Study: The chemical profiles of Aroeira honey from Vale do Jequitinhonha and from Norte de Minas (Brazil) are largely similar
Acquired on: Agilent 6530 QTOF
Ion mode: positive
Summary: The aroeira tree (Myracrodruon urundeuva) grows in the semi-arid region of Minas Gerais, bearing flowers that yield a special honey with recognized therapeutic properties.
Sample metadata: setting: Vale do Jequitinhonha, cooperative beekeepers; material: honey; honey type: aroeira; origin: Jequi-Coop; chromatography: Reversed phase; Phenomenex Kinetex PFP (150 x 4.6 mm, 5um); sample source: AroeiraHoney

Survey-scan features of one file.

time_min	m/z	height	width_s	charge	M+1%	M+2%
9.20	269.074	1.7e3	6	-	-	-
9.20	151.042	1.7e3	4	-	-	-
9.20	212.176	1.7e3	4	-	-	-
9.20	227.058	1.6e3	6	-	-	-
9.20	439.234	1.6e3	6	-	-	-
9.20	248.099	1.6e3	5	-	-	-
9.20	379.150	1.5e3	8	-	-	-
9.20	124.991	1.5e3	6	-	-	-
9.20	383.235	1.5e3	3	-	-	-
9.20	459.213	1.4e3	4	-	-	-
9.20	423.156	1.3e3	3	-	-	-
9.20	380.990	1.3e3	4	-	-	-
9.20	157.055	1.1e3	4	-	-	-
9.20	385.030	1.1e3	3	-	-	-
9.20	224.065	1.0e3	4	-	-	-
9.20	281.143	1.0e3	3	-	-	-
9.20	555.165	9.8e2	2	-	-	-
9.20	229.129	9.6e2	6	-	-	-
9.21	243.024	4.1e3	6	-	-	-
9.21	105.070	3.3e3	7	-	-	-
9.21	527.228	2.7e3	6	-	-	-
9.21	579.085	2.6e3	5	-	-	-
9.21	547.132	2.4e3	4	-	-	-
9.21	237.080	2.0e3	5	-	-	-
9.21	267.064	1.9e3	21	-	-	-
9.21	291.081	1.9e3	5	-	-	-
9.21	529.188	1.9e3	2	-	-	-
9.21	140.067	1.7e3	4	-	-	-
9.21	149.070	1.7e3	3	-	-	-
9.21	119.017	1.7e3	5	-	-	-
9.21	588.134	1.5e3	4	-	-	-
9.21	231.085	1.5e3	6	-	-	-
9.21	466.189	1.4e3	4	-	-	-
9.21	253.128	1.3e3	6	-	-	-
9.21	567.111	1.3e3	3	-	-	-
9.21	466.237	1.2e3	3	-	-	-
9.21	194.113	1.2e3	4	-	-	-
9.21	601.064	1.2e3	4	-	-	-
9.21	108.997	1.1e3	6	-	-	-
9.21	546.136	1.1e3	3	-	-	-
9.21	549.127	1.0e3	3	-	-	-
9.21	125.096	1.0e3	6	-	-	-
9.21	354.147	1.0e3	4	-	-	-
9.21	130.979	9.8e2	4	-	-	-
9.21	231.119	9.7e2	4	-	-	-
9.22	387.169	4.2e3	6	-	-	-
9.22	393.122	2.6e3	4	-	-	-
9.22	597.295	2.2e3	6	-	-	-
9.22	287.117	1.8e3	5	-	-	-
9.22	192.104	1.3e3	4	-	-	-
9.22	245.134	1.1e3	4	-	-	-
9.23	438.237	3.1e3	7	-	-	-
9.23	541.224	2.7e3	6	1	45	43
9.23	581.263	2.2e3	5	-	-	-
9.23	211.088	1.8e3	4	-	-	-
9.23	277.096	1.7e3	2	-	-	-
9.23	533.264	1.3e3	6	-	-	-
9.23	241.074	1.1e3	4	-	-	-
9.23	249.093	2.5e3	7	-	-	-
9.23	371.174	2.2e3	7	-	-	-
9.23	383.299	1.8e3	8	-	-	-
9.23	551.251	1.7e3	6	-	-	-
9.23	146.094	1.6e3	5	-	-	-
9.23	318.111	1.5e3	5	-	-	-
9.23	230.099	1.4e3	3	-	-	-
9.23	140.958	1.1e3	4	-	-	-
9.24	303.106	1.1e3	6	-	-	-
9.25	147.056	4.4e3	4	-	-	-
9.26	128.952	1.9e3	30	-	-	-
9.26	167.106	1.5e3	4	-	-	-
9.26	233.137	1.0e3	8	-	-	-
9.27	368.207	1.4e3	3	-	-	-
9.27	126.967	1.1e3	14	-	-	-
9.27	264.123	1.1e3	8	-	-	-
9.27	149.097	1.1e3	3	-	-	-
9.27	109.076	1.0e3	5	-	-	-
9.28	287.103	4.2e3	5	-	-	-
9.28	411.163	2.7e3	6	-	-	-
9.28	294.132	1.3e3	5	-	-	-
9.28	271.086	3.2e3	4	-	-	-
9.28	289.164	2.6e3	7	-	-	-
9.28	319.173	2.6e3	5	-	-	-
9.28	285.124	2.5e3	6	1	26	-
9.28	109.065	1.4e3	13	-	-	-
9.28	193.140	1.1e3	3	-	-	-
9.28	245.080	1.1e3	8	-	-	-
9.28	513.157	1.0e3	4	-	-	-
9.29	169.076	2.4e3	5	-	-	-
9.29	303.140	1.9e3	7	-	-	-
9.29	336.108	1.2e3	8	-	-	-
9.29	193.144	1.1e3	3	-	-	-
9.30	215.082	4.0e3	6	-	-	-
9.30	289.161	2.7e3	5	-	-	-
9.30	289.128	1.5e3	5	-	-	-
9.30	469.131	9.6e2	3	-	-	-
9.30	442.799	9.6e2	7	-	-	-
9.31	279.160	1.5e3	4	-	-	-
9.31	234.150	1.3e3	8	-	-	-
9.32	315.157	2.1e3	19	-	-	-
9.32	188.070	1.3e3	8	-	-	-
9.32	313.178	1.1e3	24	-	-	-
9.32	178.088	1.0e3	4	-	-	-
9.33	329.173	2.1e3	20	-	-	-
9.33	382.149	1.2e3	20	-	-	-
9.33	273.181	1.1e3	4	-	-	-
9.33	124.038	1.1e3	11	-	-	-
9.33	116.929	1.1e3	4	-	-	-
9.33	132.080	1.0e3	7	-	-	-
9.33	303.136	2.1e3	7	-	-	-
9.33	104.108	9.7e2	4	-	-	-
9.34	217.100	1.9e3	4	-	-	-
9.34	152.982	1.3e3	29	-	-	-
9.34	391.283	1.3e3	11	-	-	-
9.34	237.111	1.1e3	6	-	-	-
9.34	275.140	1.1e3	4	-	-	-
9.34	390.189	9.7e2	11	-	-	-
9.34	223.094	9.7e2	10	-	-	-
9.35	286.199	2.4e3	6	-	-	-
9.35	273.184	1.0e3	6	-	-	-
9.36	147.982	1.5e3	6	-	-	-
9.36	943.992	1.4e3	14	-	-	-
9.36	265.024	1.3e3	10	-	-	-
9.36	414.270	1.2e3	9	-	-	-
9.37	191.002	3.6e3	5	-	-	-
9.37	286.203	2.8e3	6	-	-	-
9.37	351.133	1.7e3	3	-	-	-
9.37	111.045	1.6e3	7	-	-	-
9.37	150.113	1.2e3	11	-	-	-
9.37	216.125	1.1e3	8	-	-	-
9.37	177.995	1.1e3	4	-	-	-
9.37	207.032	1.1e3	29	-	-	-
9.37	317.115	1.1e3	7	-	-	-
9.37	439.159	1.1e3	2	-	-	-
9.37	163.977	1.1e3	5	-	-	-
9.37	127.035	9.8e2	6	-	-	-
9.38	107.050	3.9e3	5	-	-	-
9.38	399.041	3.4e3	4	-	-	-
9.38	249.024	3.2e3	6	1	23	-
9.38	153.028	2.0e3	5	-	-	-
9.38	425.158	1.8e3	4	-	-	-
9.38	379.100	1.7e3	4	-	-	-
9.38	463.171	1.7e3	23	-	-	-
9.38	305.155	1.5e3	14	-	-	-
9.38	147.984	1.5e3	5	-	-	-
9.38	175.007	1.3e3	5	-	-	-
9.38	244.045	1.2e3	5	-	-	-
9.38	172.062	1.1e3	5	-	-	-
9.38	426.165	1.0e3	3	-	-	-
9.38	286.984	1.0e3	3	-	-	-
9.38	360.138	9.7e2	4	-	-	-
9.39	371.168	2.4e3	5	-	-	-
9.39	204.011	2.0e3	5	-	-	-
9.39	359.131	1.7e3	3	-	-	-
9.39	385.051	1.7e3	4	-	-	-
9.39	123.045	1.7e3	6	-	-	-
9.39	275.996	1.5e3	5	-	-	-
9.39	105.043	1.4e3	5	-	-	-
9.39	300.996	1.3e3	6	-	-	-
9.39	160.074	1.3e3	5	-	-	-
9.39	383.061	1.1e3	2	-	-	-
9.39	372.162	1.1e3	7	-	-	-
9.39	171.094	9.7e2	6	-	-	-
9.39	265.003	3.4e3	5	-	-	-
9.39	139.075	1.9e3	13	-	-	-
9.39	316.975	1.5e3	5	-	-	-
9.39	179.070	1.1e3	22	-	-	-
9.39	123.081	9.9e2	6	-	-	-
9.40	273.122	3.6e3	5	-	-	-
9.40	241.944	2.5e3	94	-	-	-
9.40	371.228	2.4e3	4	-	-	-
9.40	141.038	1.6e3	5	-	-	-
9.40	345.145	1.4e3	5	-	-	-
9.40	343.133	1.1e3	5	-	-	-
9.41	257.131	1.4e3	14	-	-	-
9.41	388.255	1.2e3	4	-	-	-
9.41	299.161	1.1e3	3	-	-	-
9.42	174.056	1.8e3	4	-	-	-
9.42	313.121	1.1e3	14	-	-	-
9.42	151.075	1.1e3	11	-	-	-
9.43	244.942	2.3e3	72	-	-	-
9.44	183.092	1.4e3	5	-	-	-
9.44	132.102	1.1e3	12	-	-	-
9.44	114.066	9.9e2	21	-	-	-
9.45	270.090	1.3e3	4	-	-	-
9.45	283.171	1.1e3	7	-	-	-
9.46	261.129	1.5e3	30	-	-	-
9.46	201.123	1.1e3	17	-	-	-
9.46	153.136	1.0e3	15	-	-	-
9.46	279.158	9.7e2	5	-	-	-
9.47	176.071	2.1e3	5	-	-	-
9.48	232.134	4.1e3	39	1	25	-
9.48	269.130	3.3e3	3	-	-	-
9.48	197.011	1.4e3	5	-	-	-
9.48	105.035	1.3e3	10	-	-	-
9.48	162.112	1.2e3	6	-	-	-
9.49	209.115	4.4e3	4	1	22	-
9.49	185.108	2.9e3	5	-	-	-
9.49	267.121	2.5e3	5	-	-	-
9.49	303.139	1.9e3	7	-	-	-
9.49	126.968	1.4e3	13	-	-	-
9.49	234.146	1.1e3	5	-	-	-
9.50	292.167	2.0e3	5	-	-	-
9.50	127.037	1.3e3	3	-	-	-
9.50	158.062	1.3e3	12	-	-	-
9.50	407.189	2.4e3	4	-	-	-
9.50	100.933	1.7e3	28	-	-	-
9.50	207.138	1.3e3	3	-	-	-
9.50	289.125	1.3e3	19	-	-	-
9.50	182.117	1.3e3	4	-	-	-
9.50	425.159	1.2e3	7	-	-	-
9.50	411.156	1.0e3	4	-	-	-
9.51	188.071	3.6e3	3	-	-	-
9.51	265.023	1.7e3	11	-	-	-
9.51	148.040	1.4e3	13	-	-	-
9.51	122.969	9.9e2	26	-	-	-
9.52	373.156	1.5e3	3	-	-	-
9.52	367.075	1.2e3	4	-	-	-
9.52	149.096	1.2e3	5	-	-	-
9.52	391.283	1.1e3	9	-	-	-
9.52	476.183	1.0e3	9	-	-	-
9.53	311.113	1.4e3	5	-	-	-
9.53	128.070	1.0e3	6	-	-	-
9.53	194.118	9.6e2	8	-	-	-
9.54	274.118	4.1e3	5	-	-	-
9.54	347.128	2.5e3	4	-	-	-
9.54	128.072	1.7e3	5	-	-	-
9.54	122.055	1.0e3	6	-	-	-
9.54	104.108	9.6e2	13	-	-	-
9.55	337.090	2.7e3	6	-	-	-
9.55	485.164	1.2e3	3	-	-	-
9.55	305.153	1.4e3	11	-	-	-
9.55	233.135	1.1e3	10	-	-	-
9.56	110.071	2.0e3	6	-	-	-
9.56	441.803	1.5e3	21	-	-	-
9.56	321.094	1.5e3	7	-	-	-
9.57	123.081	2.2e3	12	-	-	-
9.57	116.050	1.9e3	5	-	-	-
9.57	172.039	1.5e3	4	-	-	-
9.57	120.045	1.5e3	6	-	-	-
9.57	331.129	1.4e3	9	-	-	-
9.57	162.055	1.3e3	6	-	-	-
9.57	243.113	9.9e2	8	-	-	-
9.58	265.133	1.8e3	4	-	-	-
9.58	349.099	1.7e3	26	-	-	-
9.58	234.149	1.1e3	15	-	-	-
9.58	348.133	1.1e3	6	-	-	-
9.59	335.103	1.2e3	15	-	-	-
9.59	313.117	1.0e3	8	-	-	-
9.59	195.089	9.5e2	5	-	-	-
9.60	347.085	1.9e3	25	-	-	-
9.60	159.092	1.8e3	4	-	-	-
9.60	136.077	1.4e3	5	-	-	-
9.60	273.125	1.3e3	4	-	-	-
9.60	421.168	1.2e3	6	-	-	-
9.60	150.111	1.1e3	7	-	-	-
9.60	136.111	1.0e3	8	-	-	-
9.60	360.132	1.5e3	4	-	-	-
9.61	394.141	2.7e3	4	1	39	-
9.61	179.072	1.1e3	6	-	-	-
9.61	132.044	1.1e3	5	-	-	-
9.61	137.965	1.0e3	34	-	-	-
9.61	154.977	9.6e2	8	-	-	-
9.62	260.092	2.4e3	3	-	-	-
9.62	319.172	2.4e3	6	-	-	-
9.62	303.135	1.9e3	8	-	-	-
9.62	399.127	1.5e3	23	-	-	-
9.62	158.155	1.2e3	14	-	-	-
9.62	140.955	1.0e3	10	-	-	-
9.63	173.107	2.0e3	6	-	-	-
9.63	301.187	1.9e3	4	-	-	-
9.63	161.066	1.7e3	8	-	-	-
9.63	124.038	1.1e3	8	-	-	-
9.63	128.049	1.1e3	6	-	-	-
9.63	216.978	1.1e3	6	-	-	-
9.63	305.158	1.0e3	3	-	-	-
9.64	108.082	2.2e3	5	-	-	-
9.64	214.180	1.6e3	4	-	-	-
9.65	289.163	4.3e3	8	1	23	-
9.65	350.112	1.3e3	5	-	-	-
9.65	369.148	1.0e3	5	-	-	-
9.65	128.143	9.8e2	26	-	-	-
9.66	267.115	2.3e3	6	-	-	-
9.66	158.096	1.4e3	9	-	-	-
9.66	261.044	1.0e3	13	-	-	-
9.66	367.076	1.4e3	8	-	-	-
9.67	334.223	3.4e3	4	1	26	-
9.67	120.081	2.8e3	7	-	-	-
9.67	166.087	1.6e3	5	-	-	-
9.67	161.063	1.4e3	5	-	-	-
9.67	276.182	1.4e3	5	-	-	-
9.69	367.127	1.5e3	3	-	-	-
9.70	181.076	3.7e3	6	-	-	-
9.70	195.064	3.7e3	4	-	-	-
9.70	149.060	1.5e3	6	-	-	-
9.70	120.953	1.2e3	24	-	-	-
9.70	126.967	1.2e3	9	-	-	-
9.70	144.102	1.2e3	6	-	-	-
9.70	245.131	1.2e3	5	-	-	-
9.70	182.078	1.0e3	3	-	-	-
9.70	164.071	1.0e3	6	-	-	-
9.70	158.061	9.8e2	4	-	-	-
9.71	263.118	1.5e3	5	-	-	-
9.71	329.172	1.9e3	30	-	-	-
9.71	367.130	1.7e3	6	1	38	-
9.71	261.130	1.6e3	3	-	-	-
9.71	122.053	1.1e3	7	-	-	-
9.71	211.087	1.0e3	6	-	-	-
9.72	211.130	1.7e3	7	-	-	-
9.72	349.186	1.0e3	5	-	-	-
9.72	142.065	1.0e3	5	-	-	-
9.73	152.903	1.4e3	33	-	-	-
9.73	175.920	1.0e3	8	-	-	-
9.73	317.116	9.9e2	6	-	-	-
9.74	303.140	2.1e3	17	-	-	-
9.75	331.124	2.0e3	6	-	-	-
9.75	123.045	2.0e3	5	-	-	-
9.75	149.063	1.5e3	3	-	-	-
9.75	151.113	1.2e3	4	-	-	-
9.76	331.128	2.2e3	7	-	-	-
9.76	271.088	1.4e3	5	1	32	-
9.76	345.151	1.2e3	5	-	-	-
9.76	160.076	1.2e3	9	-	-	-
9.76	123.081	1.1e3	4	-	-	-
9.77	273.094	1.3e3	3	-	-	-
9.77	349.139	1.1e3	15	-	-	-
9.77	533.220	9.6e2	5	-	-	-
9.77	381.145	3.6e3	21	1	36	-
9.77	333.150	1.9e3	6	-	-	-
9.77	212.116	1.0e3	5	-	-	-
9.78	253.104	3.0e3	4	1	25	-
9.78	126.950	1.2e3	6	-	-	-
9.79	335.099	1.4e3	17	-	-	-
9.80	261.126	2.1e3	7	-	-	-
9.80	432.281	2.0e3	4	-	-	-
9.80	311.114	1.9e3	10	-	-	-
9.80	171.055	1.6e3	5	-	-	-
9.80	245.076	1.1e3	7	-	-	-
9.80	167.067	1.1e3	6	-	-	-
9.80	105.033	1.0e3	6	-	-	-
9.81	367.077	2.8e3	5	-	-	-
9.81	195.092	2.3e3	4	-	-	-
9.81	415.255	2.0e3	5	-	-	-
9.81	128.952	1.8e3	23	-	-	-
9.81	201.123	1.3e3	11	-	-	-
9.81	293.103	1.3e3	5	-	-	-
9.81	122.967	1.0e3	10	-	-	-
9.82	309.159	2.6e3	4	-	-	-
9.82	213.102	1.2e3	4	-	-	-
9.83	324.134	4.0e3	3	-	-	-
9.83	347.123	1.8e3	17	-	-	-
9.83	229.099	1.7e3	3	-	-	-
9.84	112.956	1.6e3	23	-	-	-
9.84	216.982	1.2e3	10	-	-	-
9.85	109.069	1.4e3	8	-	-	-
9.85	109.028	9.8e2	29	-	-	-
9.86	273.123	2.8e3	5	-	-	-
9.86	264.121	1.2e3	5	-	-	-
9.86	279.158	1.1e3	20	-	-	-
9.86	124.039	1.1e3	12	-	-	-
9.86	128.073	1.1e3	6	-	-	-
9.87	161.067	2.0e3	3	-	-	-
9.87	336.110	1.2e3	5	-	-	-
9.87	175.086	1.2e3	7	-	-	-
9.87	128.107	1.1e3	8	-	-	-
9.87	105.036	1.1e3	3	-	-	-
9.87	271.087	1.1e3	3	-	-	-
9.87	353.160	9.7e2	13	-	-	-
9.87	391.286	1.4e3	30	-	-	-
9.88	451.216	1.4e3	6	-	-	-
9.88	162.112	1.1e3	8	-	-	-
9.88	144.043	1.1e3	7	-	-	-
9.88	383.097	1.1e3	4	-	-	-
9.89	361.114	1.7e3	6	1	37	46
9.89	204.139	1.5e3	4	-	-	-
9.89	293.128	1.3e3	6	-	-	-
9.90	513.159	2.9e3	4	1	32	-
9.90	116.928	9.7e2	8	-	-	-
9.91	172.040	1.6e3	5	-	-	-
9.91	207.032	1.3e3	8	-	-	-
9.91	271.089	1.1e3	7	-	-	-
9.91	325.116	9.5e2	6	-	-	-
9.92	121.100	2.3e3	6	-	-	-
9.92	307.113	1.7e3	5	-	-	-
9.92	163.112	1.3e3	4	-	-	-
9.92	226.145	1.2e3	12	-	-	-
9.92	355.197	1.2e3	5	-	-	-
9.92	233.139	1.1e3	6	-	-	-
9.92	139.075	1.0e3	9	-	-	-
9.93	191.106	3.7e3	4	-	-	-
9.93	153.055	1.8e3	5	-	-	-
9.93	149.059	1.7e3	15	-	-	-
9.93	123.081	1.3e3	7	-	-	-
9.93	289.123	1.3e3	8	-	-	-
9.93	367.072	1.3e3	7	-	-	-
9.93	153.091	1.2e3	5	-	-	-
9.93	163.116	1.2e3	8	-	-	-
9.93	272.128	1.1e3	5	-	-	-
9.93	109.028	1.0e3	16	-	-	-
9.93	212.080	9.6e2	4	-	-	-
9.93	149.096	4.4e3	6	-	-	-
